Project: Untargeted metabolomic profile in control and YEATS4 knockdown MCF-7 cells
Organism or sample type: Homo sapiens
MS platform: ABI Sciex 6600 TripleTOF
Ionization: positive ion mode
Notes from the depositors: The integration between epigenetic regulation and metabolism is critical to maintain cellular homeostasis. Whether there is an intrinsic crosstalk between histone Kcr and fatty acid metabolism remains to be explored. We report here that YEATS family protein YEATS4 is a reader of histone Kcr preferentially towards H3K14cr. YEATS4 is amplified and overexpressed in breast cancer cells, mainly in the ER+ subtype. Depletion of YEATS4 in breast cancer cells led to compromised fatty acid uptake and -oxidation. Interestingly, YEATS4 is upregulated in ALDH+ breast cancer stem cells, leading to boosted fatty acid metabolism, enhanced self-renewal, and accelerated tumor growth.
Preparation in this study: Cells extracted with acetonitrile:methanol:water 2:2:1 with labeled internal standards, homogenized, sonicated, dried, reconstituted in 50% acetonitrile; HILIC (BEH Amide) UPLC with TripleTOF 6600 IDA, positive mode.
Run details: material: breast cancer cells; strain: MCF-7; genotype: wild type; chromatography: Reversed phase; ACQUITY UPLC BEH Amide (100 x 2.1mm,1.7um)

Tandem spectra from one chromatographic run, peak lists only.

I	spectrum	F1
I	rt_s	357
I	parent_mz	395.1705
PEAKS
70.067 : 0.14
74.068 : 0.07
83.081 : 0.07
92.052 : 0.07
113.063 : 0.07
120.047 : 1.00
132.998 : 0.07
144.077 : 0.07
146.989 : 0.14
152.036 : 0.07
158.098 : 0.07
168.074 : 0.14
175.124 : 0.21
196.069 : 0.14
206.059 : 0.07
213.096 : 0.07
215.113 : 0.07
224.267 : 0.07
227.122 : 0.07
231.078 : 0.07
241.089 : 0.07
249.099 : 0.07
249.941 : 0.07
258.116 : 0.14
259.151 : 0.07
276.145 : 0.07
280.040 : 0.07
291.886 : 0.07
292.136 : 0.14
310.902 : 0.07
322.315 : 0.07
326.121 : 0.07
335.036 : 0.07
336.071 : 0.07
371.145 : 0.07
389.229 : 0.21

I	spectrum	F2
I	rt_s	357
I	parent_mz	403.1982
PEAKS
72.080 : 0.50
84.048 : 1.00
88.046 : 0.25
115.092 : 0.25
118.089 : 0.50
130.050 : 0.25
143.085 : 0.50
147.092 : 0.50
154.056 : 0.25
156.060 : 0.25
167.994 : 0.25
169.099 : 0.50
171.084 : 0.25
187.114 : 0.25
191.037 : 0.25
192.042 : 0.25
198.082 : 0.25
202.989 : 0.25
233.121 : 0.50
245.129 : 0.25
247.001 : 0.25
250.023 : 0.25
251.017 : 0.21
252.987 : 0.25
256.207 : 0.25
270.134 : 0.25
277.045 : 0.21
283.001 : 0.25
286.117 : 0.25
306.118 : 0.25
325.073 : 0.25
332.192 : 0.25
349.231 : 0.25
383.907 : 0.50
384.888 : 0.25
388.162 : 0.25

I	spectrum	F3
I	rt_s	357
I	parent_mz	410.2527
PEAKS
84.050 : 0.50
92.072 : 0.50
113.054 : 0.50
120.066 : 0.50
126.060 : 1.00
131.945 : 0.50
135.002 : 0.50
136.069 : 0.50
138.058 : 0.50
144.073 : 1.00
147.078 : 0.50
152.116 : 0.50
168.072 : 0.50
185.007 : 0.50
186.079 : 1.00
191.047 : 1.00
207.107 : 1.00
220.779 : 0.50
235.999 : 0.50
255.129 : 0.50
264.045 : 1.00
272.087 : 0.43
275.249 : 0.43
277.143 : 0.50
289.048 : 0.50
294.085 : 0.50
305.111 : 0.50
307.221 : 1.00
311.093 : 0.50
312.048 : 1.00
323.158 : 1.00
330.018 : 0.50
348.171 : 0.50
353.245 : 0.50
366.121 : 0.50
403.151 : 0.50

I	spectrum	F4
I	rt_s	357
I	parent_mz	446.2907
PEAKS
44.052 : 0.07
72.080 : 0.04
77.073 : 0.04
107.077 : 0.04
113.081 : 0.04
146.111 : 0.04
148.842 : 0.04
151.953 : 0.04
173.135 : 0.07
175.087 : 0.04
178.072 : 0.04
183.997 : 0.04
184.826 : 0.04
185.107 : 0.04
186.133 : 0.04
187.122 : 0.04
191.052 : 0.04
194.058 : 0.04
207.012 : 0.04
211.127 : 0.22
219.003 : 0.04
219.155 : 0.07
228.155 : 0.07
245.132 : 0.07
255.117 : 0.04
257.184 : 0.04
278.082 : 0.07
281.125 : 0.04
298.179 : 0.07
318.885 : 0.04
326.067 : 0.04
333.214 : 0.18
336.418 : 0.04
342.028 : 0.04
410.245 : 0.11
446.286 : 1.00

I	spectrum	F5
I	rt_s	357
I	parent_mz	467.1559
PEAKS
41.985 : 0.06
50.980 : 0.06
70.913 : 0.05
77.885 : 0.06
81.880 : 0.06
84.048 : 0.06
107.896 : 0.06
181.882 : 0.06
184.954 : 0.06
191.052 : 0.06
203.056 : 0.06
211.135 : 0.06
219.145 : 0.06
225.032 : 0.06
257.881 : 0.06
259.072 : 0.06
268.008 : 0.06
304.020 : 0.06
335.115 : 0.06
346.029 : 0.12
360.028 : 0.06
362.069 : 0.06
366.933 : 0.05
367.668 : 0.05
367.946 : 0.05
370.685 : 0.05
372.052 : 0.06
394.426 : 0.06
408.482 : 0.06
411.239 : 0.06
433.857 : 0.06
437.200 : 0.12
446.289 : 0.24
449.132 : 0.06
458.891 : 0.06
467.149 : 1.00

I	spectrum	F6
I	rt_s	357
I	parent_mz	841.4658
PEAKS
54.900 : 0.06
71.057 : 0.06
112.984 : 0.06
114.890 : 0.06
191.043 : 0.06
255.818 : 0.06
286.131 : 0.06
321.057 : 0.06
336.127 : 0.06
336.965 : 0.06
340.721 : 0.06
351.946 : 0.11
360.111 : 0.11
462.906 : 0.06
467.158 : 0.17
476.125 : 0.06
505.150 : 0.11
525.616 : 0.06
527.164 : 0.06
543.123 : 0.06
556.525 : 0.06
587.745 : 0.06
644.257 : 0.06
657.242 : 0.06
673.231 : 0.38
674.110 : 0.06
695.224 : 0.17
719.153 : 0.06
729.365 : 0.06
742.537 : 0.06
753.303 : 0.06
753.419 : 0.06
773.850 : 0.06
781.209 : 0.06
823.458 : 0.06
841.465 : 1.00

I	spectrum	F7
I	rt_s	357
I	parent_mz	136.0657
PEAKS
40.020 : 0.03
41.038 : 0.03
42.033 : 0.03
42.990 : 0.03
44.014 : 0.06
53.930 : 0.03
56.051 : 0.27
57.035 : 0.03
60.069 : 0.03
61.977 : 0.03
65.038 : 0.06
67.031 : 0.09
68.050 : 0.03
69.036 : 0.03
70.030 : 0.03
77.015 : 0.03
82.039 : 0.03
82.870 : 0.03
84.047 : 1.00
85.032 : 0.06
87.048 : 0.03
89.013 : 0.03
90.038 : 0.03
91.058 : 0.03
92.027 : 0.13
92.951 : 0.03
94.045 : 0.13
94.892 : 0.03
95.016 : 0.03
98.064 : 0.03
98.948 : 0.03
107.055 : 0.03
109.054 : 0.06
118.063 : 0.03
119.039 : 0.73
136.062 : 0.30

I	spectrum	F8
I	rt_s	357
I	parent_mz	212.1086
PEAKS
41.039 : 0.21
62.050 : 0.25
66.019 : 0.25
83.067 : 0.25
88.041 : 0.21
89.061 : 0.50
89.989 : 0.21
95.062 : 0.25
97.993 : 0.50
108.087 : 0.50
109.994 : 0.25
119.038 : 0.50
125.047 : 0.21
128.148 : 0.21
130.052 : 0.21
136.016 : 0.21
137.028 : 0.21
137.181 : 0.21
138.863 : 0.21
140.067 : 0.21
146.862 : 0.21
147.087 : 0.21
148.041 : 0.21
152.000 : 0.25
155.075 : 0.25
157.006 : 0.21
162.196 : 0.21
164.115 : 0.21
166.097 : 0.21
166.202 : 0.21
167.084 : 1.00
169.859 : 0.21
170.790 : 0.21
174.149 : 0.21
180.913 : 0.25
198.250 : 0.25

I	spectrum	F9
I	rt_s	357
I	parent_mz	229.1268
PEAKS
55.016 : 0.03
58.066 : 0.06
68.053 : 0.06
70.068 : 1.00
72.084 : 0.03
80.051 : 0.03
82.018 : 0.03
84.031 : 0.06
86.060 : 0.09
114.059 : 0.03
123.049 : 0.03
124.091 : 0.03
125.061 : 0.03
132.069 : 0.06
140.145 : 0.03
141.060 : 0.03
142.093 : 0.11
146.923 : 0.06
152.968 : 0.02
154.102 : 0.02
155.094 : 0.03
155.800 : 0.02
156.834 : 0.02
156.936 : 0.02
158.043 : 0.02
160.997 : 0.02
162.117 : 0.02
163.999 : 0.02
165.061 : 0.02
165.202 : 0.02
166.041 : 0.06
167.081 : 0.02
169.043 : 0.03
170.090 : 0.02
181.855 : 0.03
184.053 : 0.03

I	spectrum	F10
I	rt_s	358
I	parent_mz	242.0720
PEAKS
41.979 : 0.25
58.067 : 1.00
59.072 : 0.50
70.068 : 0.75
70.914 : 0.25
71.073 : 0.25
75.045 : 0.25
84.086 : 0.50
85.085 : 0.50
95.069 : 0.25
98.978 : 1.00
99.101 : 0.25
99.981 : 0.50
119.059 : 0.25
124.119 : 0.25
128.110 : 0.25
129.112 : 0.75
139.095 : 0.25
142.170 : 0.25
153.119 : 0.25
163.054 : 0.21
163.212 : 0.21
167.032 : 0.21
169.884 : 0.21
174.950 : 0.21
179.101 : 0.21
181.015 : 0.21
182.016 : 0.21
182.185 : 0.21
183.091 : 0.21
183.879 : 0.21
186.075 : 0.21
196.091 : 0.25
197.114 : 0.50
201.203 : 0.25
214.166 : 0.25

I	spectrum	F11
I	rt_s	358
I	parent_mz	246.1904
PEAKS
44.953 : 0.07
55.057 : 0.14
56.051 : 0.07
62.016 : 0.07
70.068 : 0.21
72.083 : 0.73
76.912 : 0.07
80.074 : 0.07
84.083 : 1.00
85.030 : 0.14
102.077 : 0.07
113.075 : 0.07
113.973 : 0.07
120.007 : 0.14
124.009 : 0.07
125.013 : 0.14
129.104 : 0.49
130.090 : 0.36
147.117 : 0.48
148.974 : 0.07
158.045 : 0.07
164.037 : 0.14
167.164 : 0.06
167.983 : 0.06
168.816 : 0.06
169.205 : 0.06
171.037 : 0.06
171.994 : 0.06
172.998 : 0.07
174.085 : 0.06
175.203 : 0.06
176.785 : 0.06
184.072 : 0.07
198.987 : 0.07
200.061 : 0.07
242.168 : 0.21

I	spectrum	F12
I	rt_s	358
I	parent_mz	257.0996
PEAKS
42.037 : 0.02
44.050 : 0.09
45.033 : 0.02
56.049 : 0.02
62.065 : 0.02
70.069 : 0.05
85.077 : 1.00
86.064 : 0.02
98.987 : 0.05
103.087 : 0.28
110.078 : 0.05
113.991 : 0.02
123.061 : 0.05
124.070 : 0.02
125.003 : 0.50
137.048 : 0.02
142.923 : 0.02
163.119 : 0.02
163.872 : 0.02
165.121 : 0.02
167.070 : 0.02
169.140 : 0.02
170.093 : 0.02
173.971 : 0.02
175.156 : 0.02
175.886 : 0.02
176.799 : 0.02
177.163 : 0.02
178.139 : 0.02
186.135 : 0.02
199.038 : 0.02
205.216 : 0.02
206.006 : 0.02
217.934 : 0.02
234.062 : 0.02
241.864 : 0.02

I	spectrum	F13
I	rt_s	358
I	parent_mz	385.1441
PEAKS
70.068 : 0.03
88.023 : 0.20
97.030 : 0.03
99.050 : 0.02
119.038 : 0.02
134.032 : 0.88
136.065 : 1.00
232.069 : 0.02
250.083 : 0.03
288.179 : 0.03

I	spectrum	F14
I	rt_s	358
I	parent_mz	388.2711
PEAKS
57.071 : 0.18
71.086 : 0.23
84.084 : 0.29
86.098 : 0.12
87.038 : 0.06
88.021 : 0.12
101.113 : 0.23
111.047 : 0.39
116.077 : 0.12
129.106 : 1.00
134.029 : 0.41
136.064 : 0.48
142.039 : 0.06
145.062 : 0.12
147.071 : 0.12
155.089 : 0.06
157.142 : 0.12
163.076 : 0.06
169.140 : 0.06
175.024 : 0.06
185.137 : 0.12
197.165 : 0.12
203.042 : 0.06
224.185 : 0.18
225.163 : 0.12
240.173 : 0.06
241.989 : 0.06
242.188 : 0.12
245.052 : 0.06
255.158 : 0.06
260.168 : 0.06
261.989 : 0.06
274.142 : 0.06
278.192 : 0.06
385.227 : 0.12
388.273 : 0.41

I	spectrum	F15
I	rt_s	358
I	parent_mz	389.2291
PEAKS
46.066 : 0.07
60.057 : 0.07
70.068 : 0.14
74.062 : 0.25
84.083 : 0.10
86.065 : 0.07
111.047 : 0.07
112.089 : 0.14
113.076 : 0.07
114.069 : 0.07
115.094 : 0.10
116.073 : 0.07
129.063 : 0.10
130.095 : 0.07
143.118 : 0.07
144.080 : 0.07
147.085 : 0.07
157.112 : 0.07
158.095 : 0.21
167.084 : 0.07
175.126 : 0.74
197.941 : 0.07
198.175 : 0.07
201.088 : 0.07
203.152 : 0.07
214.127 : 0.10
215.119 : 0.17
216.145 : 0.07
229.143 : 0.07
235.999 : 0.07
241.141 : 0.07
243.201 : 0.07
259.149 : 0.20
292.138 : 0.07
345.201 : 0.10
389.226 : 1.00

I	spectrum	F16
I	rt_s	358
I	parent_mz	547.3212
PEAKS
127.091 : 0.01
155.086 : 0.01
191.043 : 0.01
266.166 : 0.01
269.181 : 0.01
283.200 : 0.01
294.172 : 0.02
311.200 : 0.04
330.179 : 0.01
337.208 : 0.02
354.231 : 0.01
365.209 : 0.02
376.211 : 0.02
382.240 : 0.01
383.216 : 0.01
389.235 : 0.01
393.240 : 0.01
400.255 : 0.02
512.273 : 0.01
529.299 : 0.02
530.289 : 0.02
545.632 : 0.01
547.320 : 1.00

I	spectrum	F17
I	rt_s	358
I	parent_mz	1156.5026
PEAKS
51.973 : 0.02
235.093 : 0.02
294.174 : 0.02
307.123 : 0.02
311.182 : 0.02
316.893 : 0.02
365.204 : 0.02
382.235 : 0.02
393.229 : 0.02
460.699 : 0.02
505.264 : 0.02
529.322 : 0.02
530.289 : 0.02
545.635 : 0.02
547.333 : 0.40
555.223 : 0.02
560.880 : 0.02
683.263 : 0.02
738.652 : 0.02
760.479 : 0.01
762.336 : 0.01
765.630 : 0.01
775.720 : 0.01
784.138 : 0.01
793.085 : 0.01
828.551 : 0.02
908.901 : 0.02
1001.908 : 0.02
1009.431 : 0.02
1010.360 : 0.02
1083.182 : 0.02
1106.132 : 0.02
1108.181 : 0.03
1116.233 : 0.02
1152.904 : 0.02
1156.510 : 1.00

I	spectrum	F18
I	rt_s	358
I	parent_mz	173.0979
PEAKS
40.935 : 0.21
43.071 : 0.21
47.030 : 0.21
55.031 : 0.21
56.052 : 0.25
59.078 : 0.21
60.012 : 0.21
61.010 : 0.21
64.010 : 0.21
64.967 : 0.21
67.055 : 0.25
67.882 : 0.21
69.061 : 0.21
70.073 : 1.00
71.026 : 0.21
74.009 : 0.21
82.064 : 0.25
83.051 : 0.25
84.046 : 0.75
100.073 : 0.25
105.912 : 0.21
107.994 : 0.21
110.063 : 0.25
111.065 : 0.25
112.024 : 0.21
112.922 : 0.25
115.042 : 0.21
116.073 : 0.50
117.106 : 0.21
118.068 : 0.21
124.122 : 0.25
125.102 : 0.21
125.877 : 0.21
129.017 : 0.21
132.922 : 0.21
150.069 : 0.25

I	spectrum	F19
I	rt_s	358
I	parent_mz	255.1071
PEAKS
57.034 : 0.03
71.013 : 0.02
73.030 : 0.03
78.036 : 0.02
80.051 : 0.03
85.033 : 0.03
87.043 : 0.04
106.035 : 0.02
123.059 : 1.00

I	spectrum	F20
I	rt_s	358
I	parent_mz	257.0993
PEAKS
42.036 : 0.05
44.052 : 0.05
85.078 : 1.00
103.087 : 0.22
123.061 : 0.07
124.062 : 0.04
125.002 : 0.47

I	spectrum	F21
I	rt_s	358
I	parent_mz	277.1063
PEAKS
70.070 : 0.05
74.061 : 0.09
76.036 : 0.09
76.976 : 0.05
82.030 : 0.05
83.060 : 0.05
85.080 : 0.14
99.057 : 1.00
102.058 : 0.09
110.063 : 0.09
114.062 : 0.05
122.062 : 0.05
124.999 : 0.05
128.024 : 0.05
130.050 : 0.05
132.019 : 0.05
136.039 : 0.05
142.054 : 0.05
144.041 : 0.05
150.021 : 0.05
157.043 : 0.14
162.997 : 0.05
180.780 : 0.04
184.005 : 0.05
185.034 : 0.05
185.916 : 0.05
189.024 : 0.05
190.106 : 0.04
190.833 : 0.04
191.871 : 0.04
194.836 : 0.04
198.165 : 0.04
201.032 : 0.04
201.173 : 0.04
251.967 : 0.05
260.218 : 0.05

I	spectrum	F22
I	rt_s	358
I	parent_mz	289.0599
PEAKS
44.049 : 0.20
70.069 : 0.20
72.090 : 0.20
73.067 : 0.20
76.041 : 0.20
84.084 : 0.20
99.056 : 0.40
112.024 : 0.60
113.957 : 0.20
116.020 : 0.20
132.013 : 0.20
138.913 : 0.20
140.022 : 0.80
156.004 : 0.20
158.033 : 0.40
159.173 : 0.20
168.017 : 0.40
170.036 : 0.20
183.975 : 0.20
186.029 : 1.00
191.058 : 0.20
191.190 : 0.17
192.089 : 0.17
197.041 : 0.40
198.133 : 0.17
199.126 : 0.20
202.039 : 0.17
203.164 : 0.17
203.797 : 0.17
204.888 : 0.17
205.121 : 0.17
207.961 : 0.17
208.107 : 0.20
209.954 : 0.20
215.051 : 0.40
243.052 : 0.80

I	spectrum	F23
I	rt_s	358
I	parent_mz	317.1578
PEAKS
70.069 : 0.95
72.026 : 0.09
84.086 : 0.09
85.104 : 0.09
92.041 : 0.09
98.065 : 0.09
101.008 : 0.09
102.055 : 0.09
116.073 : 0.09
119.090 : 0.27
124.020 : 0.09
127.089 : 0.27
129.108 : 0.09
145.064 : 0.09
147.085 : 1.00
155.087 : 0.18
156.946 : 0.09
161.099 : 0.09
171.018 : 0.18
172.878 : 0.09
174.042 : 0.09
181.988 : 0.09
185.030 : 0.09
186.031 : 0.27
188.032 : 0.09
196.995 : 0.09
198.989 : 0.09
201.022 : 0.09
202.089 : 0.18
215.055 : 0.18
233.065 : 0.09
259.882 : 0.09
272.075 : 0.09
288.799 : 0.09
298.361 : 0.09
299.071 : 0.09

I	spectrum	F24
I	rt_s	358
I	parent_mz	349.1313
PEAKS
56.050 : 0.08
69.046 : 0.16
76.024 : 0.24
80.051 : 0.08
84.048 : 0.81
114.042 : 0.08
116.023 : 0.08
118.155 : 0.08
119.095 : 0.08
125.076 : 0.08
126.061 : 0.16
127.026 : 0.08
130.052 : 0.70
142.034 : 1.00
144.016 : 0.16
146.108 : 0.08
147.085 : 0.88
153.071 : 0.08
162.031 : 0.40
169.045 : 0.08
170.031 : 0.83
171.081 : 1.00
179.054 : 0.08
180.071 : 0.08
181.049 : 0.08
181.149 : 0.08
185.084 : 0.08
191.047 : 0.08
192.881 : 0.08
199.066 : 0.16
211.029 : 0.08
215.051 : 0.08
227.056 : 0.08
245.068 : 0.52
252.103 : 0.77
291.070 : 0.24

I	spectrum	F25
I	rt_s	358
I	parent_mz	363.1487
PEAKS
56.051 : 1.00
80.006 : 0.33
84.047 : 0.33
100.077 : 0.67
110.076 : 0.33
112.901 : 0.33
118.955 : 0.33
125.072 : 0.33
130.063 : 0.33
137.076 : 0.33
140.933 : 0.33
142.034 : 1.00
147.085 : 0.33
148.090 : 0.33
167.093 : 0.67
169.059 : 0.33
170.036 : 0.33
171.090 : 0.33
171.997 : 0.33
173.018 : 0.33
179.050 : 0.33
185.099 : 1.00
191.049 : 0.33
200.045 : 0.33
213.032 : 0.33
216.227 : 0.33
218.019 : 0.33
227.069 : 0.33
229.081 : 0.33
245.068 : 0.33
258.943 : 0.33
264.111 : 0.33
277.318 : 0.33
284.080 : 0.33
327.910 : 0.67
345.075 : 0.67

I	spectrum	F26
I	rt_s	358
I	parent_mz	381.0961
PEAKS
43.017 : 0.50
51.006 : 0.50
97.073 : 0.50
101.072 : 1.00
145.072 : 0.50
152.163 : 0.50
165.911 : 0.50
167.091 : 0.50
168.016 : 0.50
169.008 : 0.50
181.094 : 0.50
181.994 : 1.00
182.987 : 0.50
189.914 : 0.50
190.042 : 0.50
191.049 : 0.50
193.010 : 0.50
196.012 : 1.00
196.903 : 1.00
198.117 : 0.50
200.980 : 0.50
210.044 : 0.50
213.139 : 1.00
218.156 : 0.50
224.000 : 0.50
224.120 : 0.50
225.990 : 0.50
226.104 : 0.50
227.955 : 0.50
235.045 : 0.50
247.056 : 0.50
276.075 : 1.00
287.075 : 1.00
301.133 : 1.00
320.086 : 1.00
335.103 : 1.00

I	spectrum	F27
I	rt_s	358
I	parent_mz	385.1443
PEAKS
88.024 : 0.23
97.030 : 0.02
134.032 : 0.80
136.065 : 1.00
250.085 : 0.03

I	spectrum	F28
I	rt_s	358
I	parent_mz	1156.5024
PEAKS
55.058 : 0.03
88.029 : 0.06
97.893 : 0.03
125.864 : 0.03
134.032 : 0.24
136.065 : 0.20
159.001 : 0.03
178.971 : 0.03
196.207 : 0.03
261.716 : 0.03
270.159 : 0.03
272.036 : 0.03
291.898 : 0.03
308.804 : 0.03
318.102 : 0.03
341.248 : 0.03
359.109 : 0.03
375.334 : 0.03
385.230 : 0.09
413.882 : 0.03
431.454 : 0.03
460.500 : 0.03
510.442 : 0.03
567.111 : 0.03
621.962 : 0.03
720.024 : 0.03
804.684 : 0.03
808.803 : 0.03
825.895 : 0.03
911.614 : 0.03
924.722 : 0.03
931.015 : 0.03
938.031 : 0.03
969.623 : 0.03
987.975 : 0.03
1156.500 : 1.00

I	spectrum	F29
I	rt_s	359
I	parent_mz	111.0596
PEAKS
42.039 : 0.02
54.039 : 0.07
55.044 : 0.07
56.052 : 0.07
57.053 : 0.04
59.025 : 0.02
66.037 : 0.02
67.039 : 0.04
69.052 : 0.02
73.048 : 0.02
81.048 : 0.50
82.055 : 1.00
83.064 : 0.23
84.065 : 0.09
93.050 : 0.02
93.905 : 0.02
94.048 : 0.04
98.122 : 0.02
111.059 : 0.02

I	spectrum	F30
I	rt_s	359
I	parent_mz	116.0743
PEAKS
70.067 : 1.00
82.053 : 0.03

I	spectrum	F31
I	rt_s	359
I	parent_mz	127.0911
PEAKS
41.038 : 0.21
43.030 : 0.75
44.053 : 0.21
46.036 : 0.21
48.054 : 0.21
54.037 : 0.25
64.995 : 0.21
67.079 : 0.21
68.053 : 0.75
68.935 : 0.21
70.067 : 1.00
70.974 : 0.21
73.953 : 0.21
80.055 : 0.21
81.050 : 0.50
82.054 : 0.21
83.077 : 0.25
84.039 : 0.25
85.082 : 0.75
86.005 : 0.21
86.972 : 0.21
87.971 : 0.21
90.029 : 0.21
90.867 : 0.21
95.924 : 0.21
96.096 : 0.21
99.070 : 0.21
99.950 : 0.21
103.115 : 0.21
104.045 : 0.21
109.932 : 0.21
110.042 : 0.25
120.104 : 0.21
123.155 : 0.21
123.864 : 0.25

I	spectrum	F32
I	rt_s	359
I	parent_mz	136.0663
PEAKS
42.055 : 0.03
42.922 : 0.03
48.996 : 0.03
52.016 : 0.03
52.934 : 0.03
53.042 : 0.03
55.032 : 0.03
56.907 : 0.03
57.034 : 0.03
63.951 : 0.03
65.015 : 0.03
67.032 : 0.07
73.005 : 0.03
73.919 : 0.03
74.989 : 0.03
82.044 : 0.03
91.056 : 0.07
92.025 : 0.25
94.048 : 0.03
95.990 : 0.03
105.931 : 0.03
107.051 : 0.03
109.017 : 0.07
109.942 : 0.03
110.881 : 0.03
113.118 : 0.03
114.014 : 0.03
114.839 : 0.03
115.116 : 0.03
115.900 : 0.03
117.033 : 0.03
118.066 : 0.03
118.836 : 0.03
119.038 : 1.00
120.859 : 0.03
121.064 : 0.03

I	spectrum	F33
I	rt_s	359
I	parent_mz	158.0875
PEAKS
42.029 : 0.06
44.050 : 0.06
45.066 : 0.05
55.038 : 0.06
56.051 : 0.24
57.056 : 0.06
57.933 : 0.12
58.066 : 0.12
66.033 : 0.06
67.040 : 0.06
68.052 : 0.06
69.045 : 0.06
70.065 : 0.06
72.087 : 0.06
79.918 : 0.06
81.050 : 0.12
82.053 : 0.31
83.062 : 0.97
83.928 : 0.06
84.066 : 0.31
85.064 : 0.18
85.863 : 0.06
91.052 : 0.06
93.047 : 1.00
94.050 : 0.18
95.049 : 0.12
96.044 : 0.06
97.067 : 0.06
98.103 : 0.06
104.081 : 0.06
110.073 : 0.92
111.078 : 0.18
112.083 : 0.41
119.042 : 0.06
136.026 : 0.06
141.825 : 0.06

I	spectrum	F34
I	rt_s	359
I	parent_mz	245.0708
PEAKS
56.968 : 0.13
68.047 : 0.13
70.068 : 0.40
80.051 : 0.13
82.018 : 0.13
83.064 : 0.27
84.048 : 0.40
85.068 : 0.27
86.065 : 0.40
93.042 : 0.13
98.101 : 0.13
99.060 : 0.53
100.036 : 0.13
101.027 : 0.27
102.059 : 0.13
102.971 : 0.27
105.061 : 0.13
114.038 : 0.27
116.074 : 0.67
124.009 : 1.00
129.106 : 0.13
132.076 : 0.13
141.036 : 0.13
142.044 : 0.27
152.033 : 0.13
159.132 : 0.11
160.028 : 0.11
160.945 : 0.11
161.116 : 0.11
163.185 : 0.11
166.054 : 0.11
169.001 : 0.11
185.030 : 0.27
200.984 : 0.13
211.080 : 0.13
212.151 : 0.13

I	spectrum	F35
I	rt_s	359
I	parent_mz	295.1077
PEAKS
56.052 : 0.36
57.033 : 0.12
84.050 : 0.24
88.026 : 0.36
100.081 : 0.12
111.050 : 0.12
119.068 : 0.12
124.012 : 0.24
127.846 : 0.12
132.016 : 0.12
134.031 : 1.00
140.082 : 0.12
142.053 : 0.24
152.947 : 0.12
160.050 : 0.12
177.083 : 0.12
177.824 : 0.10
178.021 : 0.10
178.920 : 0.10
180.072 : 0.10
182.821 : 0.10
183.110 : 0.10
185.045 : 0.10
185.907 : 0.10
187.997 : 0.10
188.854 : 0.10
191.169 : 0.10
193.123 : 0.12
202.016 : 0.12
213.184 : 0.12
224.009 : 0.12
229.132 : 0.12
231.147 : 0.12
234.845 : 0.12
254.743 : 0.12
283.351 : 0.12

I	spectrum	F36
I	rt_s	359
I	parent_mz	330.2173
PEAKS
52.006 : 0.33
70.065 : 1.00
87.046 : 0.33
93.865 : 0.33
96.087 : 0.33
98.989 : 0.67
109.134 : 0.33
124.078 : 0.33
127.042 : 0.33
134.037 : 0.33
142.091 : 0.33
149.919 : 0.33
150.071 : 0.33
151.031 : 0.33
168.103 : 0.33
184.072 : 0.33
186.933 : 0.33
195.910 : 0.33
198.092 : 0.33
202.215 : 0.29
206.071 : 0.29
208.797 : 0.29
211.832 : 0.29
225.032 : 0.67
225.251 : 0.29
225.999 : 0.29
229.168 : 0.33
235.119 : 0.33
243.140 : 0.67
260.814 : 0.33
268.031 : 0.33
268.220 : 0.33
270.839 : 0.33
271.144 : 0.33
285.055 : 0.33
313.059 : 0.33

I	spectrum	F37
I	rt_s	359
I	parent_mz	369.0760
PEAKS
70.067 : 0.50
77.889 : 0.25
83.062 : 0.25
128.964 : 0.25
151.052 : 0.25
152.979 : 0.25
156.980 : 0.25
167.990 : 0.25
168.990 : 0.25
170.009 : 1.00
172.970 : 0.25
180.990 : 0.25
183.986 : 1.00
184.994 : 0.25
186.999 : 0.25
187.938 : 0.25
191.056 : 0.50
198.001 : 0.25
200.045 : 0.75
201.056 : 0.75
209.250 : 0.25
212.004 : 0.25
223.002 : 0.25
225.226 : 0.25
241.161 : 0.50
252.062 : 0.50
262.044 : 0.25
264.052 : 0.50
271.137 : 0.25
277.061 : 0.25
279.062 : 0.25
283.269 : 0.25
308.224 : 0.25
323.029 : 0.25
324.164 : 0.25
325.096 : 0.50

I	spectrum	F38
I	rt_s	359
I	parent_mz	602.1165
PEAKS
115.065 : 0.08
130.053 : 0.08
136.065 : 0.23
150.014 : 0.08
168.995 : 0.08
188.175 : 0.08
191.047 : 0.08
198.005 : 0.08
212.063 : 0.08
232.092 : 0.23
240.275 : 0.08
263.007 : 0.08
266.763 : 0.08
306.345 : 0.08
343.180 : 0.08
348.084 : 0.08
352.960 : 0.08
353.081 : 0.08
375.394 : 0.08
408.246 : 0.08
414.674 : 0.08
428.063 : 1.00
434.085 : 0.08
444.097 : 0.08
456.074 : 0.08
457.456 : 0.08
471.656 : 0.08
477.169 : 0.08
489.555 : 0.08
491.136 : 0.08
505.296 : 0.08
515.114 : 0.08
521.122 : 0.08
524.110 : 0.15
527.151 : 0.08
542.108 : 0.23

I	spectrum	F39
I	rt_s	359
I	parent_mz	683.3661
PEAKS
200.142 : 0.16
208.257 : 0.16
225.169 : 0.16
232.086 : 0.16
248.076 : 0.16
267.130 : 0.33
273.001 : 0.16
295.922 : 0.16
305.819 : 0.16
306.298 : 0.16
345.995 : 0.16
346.097 : 0.16
359.122 : 0.16
360.058 : 0.16
366.185 : 0.33
385.247 : 0.16
390.089 : 0.33
400.739 : 0.16
417.271 : 0.16
422.192 : 0.16
428.048 : 0.49
437.232 : 0.65
442.089 : 0.16
444.521 : 0.16
451.270 : 0.16
458.773 : 0.16
459.011 : 0.16
459.752 : 0.16
480.206 : 0.16
506.462 : 0.16
515.181 : 0.33
527.154 : 0.33
536.313 : 0.33
537.120 : 0.49
657.948 : 0.33
683.362 : 1.00

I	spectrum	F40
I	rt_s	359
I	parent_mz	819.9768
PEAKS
86.098 : 1.00
251.157 : 0.33
289.863 : 0.33
313.057 : 0.33
313.943 : 0.33
338.192 : 0.33
348.897 : 0.33
351.986 : 0.33
359.106 : 0.33
363.150 : 0.33
365.432 : 0.33
368.256 : 0.33
371.266 : 0.33
463.475 : 0.33
475.295 : 0.33
581.631 : 0.33
582.787 : 0.33
587.550 : 0.33
587.741 : 0.33
616.043 : 0.67
652.294 : 0.33
653.626 : 0.67
662.835 : 0.33
667.797 : 0.33
670.207 : 0.33
674.135 : 0.33
680.386 : 0.33
683.174 : 0.33
683.384 : 0.67
686.753 : 0.67
687.744 : 0.33
695.002 : 0.33
714.191 : 0.33
718.912 : 0.67
751.946 : 0.67
760.145 : 0.67
